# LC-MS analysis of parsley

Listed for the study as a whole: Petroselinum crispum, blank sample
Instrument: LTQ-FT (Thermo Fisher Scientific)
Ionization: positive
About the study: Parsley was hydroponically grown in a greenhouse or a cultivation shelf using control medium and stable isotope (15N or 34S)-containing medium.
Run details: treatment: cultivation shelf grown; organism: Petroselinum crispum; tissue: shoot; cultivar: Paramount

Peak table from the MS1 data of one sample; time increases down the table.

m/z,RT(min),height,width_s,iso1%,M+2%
564.1342,26.98,4.5e4,15,12,-
537.1825,26.98,2.0e4,22,15,-
448.2180,27.02,5.8e4,18,16,-
603.2264,27.02,4.2e4,15,17,-
604.1407,27.02,3.2e4,18,14,-
588.1457,27.07,1.5e4,15,14,-
350.0907,27.11,4.5e4,13,10,-
466.1926,27.24,1.6e4,18,13,-
393.1034,27.33,4.2e4,18,9,-
479.1381,27.33,1.8e4,18,11,-
967.2253,27.33,1.5e4,16,29,10
622.2349,27.37,7.1e4,18,20,3
312.1292,27.37,6.7e4,18,7,-
460.1822,27.37,4.1e4,18,11,-
604.1413,27.37,3.5e4,10,13,-
552.1019,27.37,2.6e4,21,14,4
606.2252,27.37,2.1e4,10,15,-
602.2306,27.37,1.9e4,10,-,-
502.2141,27.37,1.6e4,21,13,-
627.1551,27.37,1.6e4,13,19,-
588.1462,27.41,3.1e4,20,19,-
402.2338,27.46,6.9e4,18,12,-
402.1976,27.46,4.3e4,15,9,-
395.1320,27.46,4.2e4,15,8,4
432.2083,27.46,2.0e4,18,11,-
550.2506,27.46,1.7e4,18,18,-
270.1550,27.50,4.9e4,13,6,-
453.1376,27.50,3.8e4,18,10,-
418.2079,27.54,5.3e4,15,15,-
298.1864,27.54,4.2e4,33,7,-
330.9990,27.54,1.9e4,15,8,-
363.1655,27.54,1.5e4,15,-,-
537.1827,27.58,2.4e4,13,13,-
488.1625,27.67,4.6e4,17,10,-
425.0938,27.67,2.0e4,15,12,-
265.0919,27.67,1.9e4,10,-,-
615.1735,27.67,1.9e4,17,17,-
355.1605,27.67,1.8e4,7,-,-
527.1077,27.71,7.4e4,45,11,-
295.1030,27.75,1.3e5,17,-,-
736.2751,27.75,1.1e5,12,58,-
913.3538,27.75,9.9e4,12,60,-
487.2038,27.75,7.4e4,12,11,-
559.6997,27.75,6.2e4,15,-,-
504.2312,27.75,1.8e4,12,-,-
560.1996,27.75,1.8e4,15,-,-
1090.4323,27.75,1.6e4,12,105,-
393.1048,27.79,2.9e4,12,10,-
1116.3858,27.79,2.5e4,15,35,-
427.1464,27.79,2.3e4,12,12,-
619.2476,27.79,2.0e4,12,-,-
728.2895,27.79,1.7e4,15,50,-
912.8502,27.79,1.6e4,12,-,-
666.2843,27.83,1.1e5,15,15,3
495.1128,27.83,7.1e4,12,10,-
622.2369,27.83,5.7e4,15,13,-
408.0726,27.83,5.2e4,45,-,-
864.2249,27.83,2.0e4,10,82,18
402.2345,27.87,9.2e4,12,12,-
395.1326,27.87,4.8e4,12,7,-
432.2090,27.87,3.8e4,12,9,-
460.1832,27.87,2.2e4,12,16,-
312.1298,27.87,2.1e4,15,-,-
374.2032,27.87,2.1e4,10,-,-
687.2141,27.87,2.0e4,15,17,-
460.2406,27.87,1.5e4,12,14,-
453.1383,27.91,4.7e4,12,10,-
588.1474,27.91,2.4e4,10,-,-
457.1931,28.08,2.9e4,10,20,-
731.2984,28.11,1.0e5,15,20,3
619.2475,28.11,8.5e4,10,15,-
504.2310,28.11,7.8e4,10,9,-
382.1208,28.11,7.6e4,20,-,-
1090.4327,28.11,6.9e4,13,88,-
427.1464,28.11,6.3e4,13,10,-
912.8523,28.11,6.2e4,13,-,-
377.1431,28.11,5.5e4,20,10,-
355.1611,28.11,5.4e4,15,8,-
728.2902,28.11,4.9e4,13,15,-
551.2125,28.11,3.3e4,15,36,-
517.2152,28.11,3.2e4,15,-,-
733.2752,28.11,3.2e4,15,22,24
753.2815,28.11,3.2e4,15,24,5
520.2263,28.11,3.0e4,23,22,-
751.2918,28.11,2.0e4,10,-,-
1087.4325,28.11,2.0e4,15,54,25
728.7924,28.11,1.8e4,15,-,-
1089.9324,28.11,1.6e4,10,-,-
577.2731,28.11,1.6e4,15,23,-
636.2749,28.11,1.5e4,10,-,-
1116.3863,28.15,5.4e4,15,33,9
735.7729,28.15,2.0e4,13,-,-
905.3688,28.15,1.9e4,13,83,-
726.3198,28.15,1.6e4,15,34,-
402.1986,28.21,4.7e4,15,7,-
468.1872,28.33,3.0e4,13,14,-
430.2074,28.37,5.8e4,20,14,-
512.2491,28.37,5.7e4,13,23,-
511.1425,28.42,9.7e4,15,14,5
490.2132,28.42,8.1e4,15,11,-
638.2655,28.42,6.5e4,13,17,-
418.1712,28.42,4.4e4,15,12,3
473.1868,28.42,4.2e4,15,13,4
495.1688,28.42,2.4e4,15,14,14
550.2496,28.50,9.6e4,12,19,1
622.2347,28.50,2.6e4,13,18,7
528.2442,28.50,2.3e4,13,20,6
482.2025,28.54,6.8e4,12,17,-
402.1975,28.54,3.0e4,12,11,-
423.1270,28.54,2.0e4,15,11,-
307.1688,28.54,1.9e4,10,-,-
249.0607,28.58,2.3e4,7,-,-
382.1715,28.62,5.7e4,12,11,-
231.0502,28.62,5.6e4,9,7,-
655.2460,28.66,7.1e4,11,16,2
390.0489,28.66,2.3e4,37,-,-
616.1582,28.70,1.2e5,11,40,-
277.0921,28.70,1.2e5,16,7,-
642.1101,28.70,9.6e4,16,53,6
340.1607,28.70,9.5e4,16,7,-
907.2527,28.70,7.9e4,14,21,6
611.1806,28.70,7.8e4,14,13,-
461.0936,28.70,6.4e4,11,10,-
249.0609,28.70,6.1e4,14,6,-
763.2060,28.70,5.5e4,11,23,-
317.0848,28.70,3.4e4,14,8,-
571.1884,28.70,3.2e4,11,14,-
763.7076,28.70,2.0e4,11,63,-
538.1418,28.70,1.7e4,11,21,-
615.6548,28.70,1.6e4,11,-,-
469.1103,28.74,7.5e4,16,-,-
613.1569,28.74,3.9e4,18,15,14
633.1636,28.74,2.3e4,16,18,-
608.1728,28.74,2.1e4,11,-,-
495.1695,28.74,1.9e4,14,-,-
713.1594,28.74,1.8e4,18,18,-
469.6126,28.74,1.6e4,14,-,-
638.2667,28.77,5.4e4,11,19,-
770.1797,28.81,1.3e5,18,17,5
754.2783,28.81,2.0e4,18,28,-
528.2444,28.85,6.4e4,11,20,3
166.0864,28.85,5.6e4,11,5,-
308.1343,28.85,2.4e4,20,-,-
550.2501,28.89,7.5e4,11,17,-
616.2611,28.89,2.1e4,14,27,-
500.2498,28.89,1.5e4,14,-,-
530.2603,28.92,5.5e4,18,17,-
547.2507,28.92,3.9e4,9,17,-
662.3027,28.92,2.3e4,14,25,-
518.2236,28.96,8.4e4,14,18,11
476.2130,29.00,6.4e4,12,14,-
335.1108,29.08,2.3e4,41,9,-
342.2127,29.08,2.0e4,35,12,-
493.1924,29.08,1.8e4,16,19,-
384.1154,29.12,1.1e5,14,10,-
655.2457,29.12,6.3e4,14,17,3
907.2527,29.12,3.1e4,16,31,-
378.1765,29.12,2.1e4,16,14,-
479.1037,29.16,1.3e5,12,13,-
277.0920,29.16,8.6e4,16,7,-
666.2825,29.16,7.4e4,12,14,4
340.1606,29.16,7.4e4,16,9,-
642.1100,29.16,6.3e4,16,42,-
936.2061,29.16,5.8e4,12,80,16
231.0502,29.16,4.6e4,12,-,-
611.1805,29.16,4.4e4,14,12,-
249.0609,29.16,4.2e4,12,-,-
469.1104,29.16,3.5e4,12,9,-
616.1584,29.16,3.2e4,12,43,-
461.0935,29.16,3.2e4,12,12,-
372.1868,29.19,7.6e4,14,9,-
308.1343,29.19,6.2e4,14,8,-
389.0411,29.19,2.3e4,24,-,-
687.2119,29.19,1.5e4,14,25,-
355.1507,29.19,1.5e4,14,11,-
532.2243,29.31,4.3e4,13,12,4
370.1713,29.36,2.2e4,15,11,-
335.1342,29.36,2.0e4,31,14,-
432.1508,29.45,4.3e4,13,11,-
493.1924,29.45,1.6e4,13,-,-
403.1369,29.58,1.3e5,21,13,4
410.2390,29.58,1.0e5,16,15,-
675.3084,29.58,7.2e4,13,21,3
751.3377,29.58,3.5e4,16,26,4
387.1633,29.58,2.5e4,18,10,-
220.1183,29.58,2.4e4,8,-,-
767.3121,29.58,2.0e4,16,23,-
459.1196,29.58,1.7e4,16,13,-
450.1612,29.71,3.0e4,16,-,-
533.0596,29.71,2.5e4,16,-,-
497.2234,29.84,5.1e4,29,16,2
328.1605,29.84,3.0e4,29,9,-
535.1794,29.84,1.7e4,16,17,-
250.1288,29.84,1.6e4,16,9,-
514.2500,29.84,1.5e4,13,15,-
479.2128,29.88,2.6e4,13,15,-
482.2238,29.88,2.5e4,13,12,-
347.1703,29.93,3.6e4,16,11,-
220.1181,29.97,5.6e4,29,6,-
746.2360,30.02,2.1e4,18,21,4
